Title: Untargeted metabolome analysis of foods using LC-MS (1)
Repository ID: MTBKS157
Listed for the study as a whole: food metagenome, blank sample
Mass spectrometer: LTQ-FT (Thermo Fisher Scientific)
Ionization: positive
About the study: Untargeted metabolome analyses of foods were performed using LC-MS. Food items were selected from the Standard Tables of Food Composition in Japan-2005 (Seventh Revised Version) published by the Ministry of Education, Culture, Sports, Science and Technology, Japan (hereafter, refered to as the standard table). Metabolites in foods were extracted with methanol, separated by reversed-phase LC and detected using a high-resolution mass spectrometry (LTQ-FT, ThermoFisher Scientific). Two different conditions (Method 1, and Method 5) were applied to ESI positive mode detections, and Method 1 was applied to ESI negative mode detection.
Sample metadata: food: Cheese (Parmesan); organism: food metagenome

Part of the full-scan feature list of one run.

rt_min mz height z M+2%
38.41 666.379 7.1e5 - -
38.41 565.658 7.1e5 - -
38.41 740.423 5.6e5 - -
38.41 565.544 5.5e5 - -
38.41 605.620 5.4e5 - -
38.41 605.529 4.8e5 - -
38.41 647.588 4.3e5 - -
38.41 729.036 4.2e5 - -
38.41 605.709 4.2e5 3 -
38.41 720.919 4.1e5 - -
38.41 754.215 3.9e5 - -
38.41 665.876 3.8e5 - -
38.48 638.519 3.6e5 - -
38.48 748.646 3.1e5 - -
38.55 618.437 9.4e5 - -
38.55 647.699 8.8e5 3 -
38.55 674.476 7.5e5 - -
38.55 530.594 7.4e5 - -
38.55 638.605 5.7e5 3 -
38.55 562.072 4.2e5 - -
38.55 1120.589 3.5e5 - -
38.63 728.796 8.8e5 - -
38.63 728.410 8.4e5 2 -
38.63 647.921 7.8e5 - -
38.63 570.945 6.9e5 - -
38.63 675.396 5.5e5 - -
38.63 583.229 5.1e5 - -
38.63 583.430 4.4e5 - -
38.63 530.093 4.2e5 - -
38.63 412.405 3.8e5 - -
38.63 589.794 3.4e5 - -
38.63 529.806 3.3e5 - -
38.70 530.451 8.9e5 - -
38.70 619.108 7.1e5 - -
38.70 530.378 7.1e5 - -
38.70 571.485 6.6e5 - -
38.70 530.304 6.5e5 - -
38.70 571.563 4.7e5 - -
38.77 530.663 4.7e5 - -
38.77 819.572 3.5e5 - -
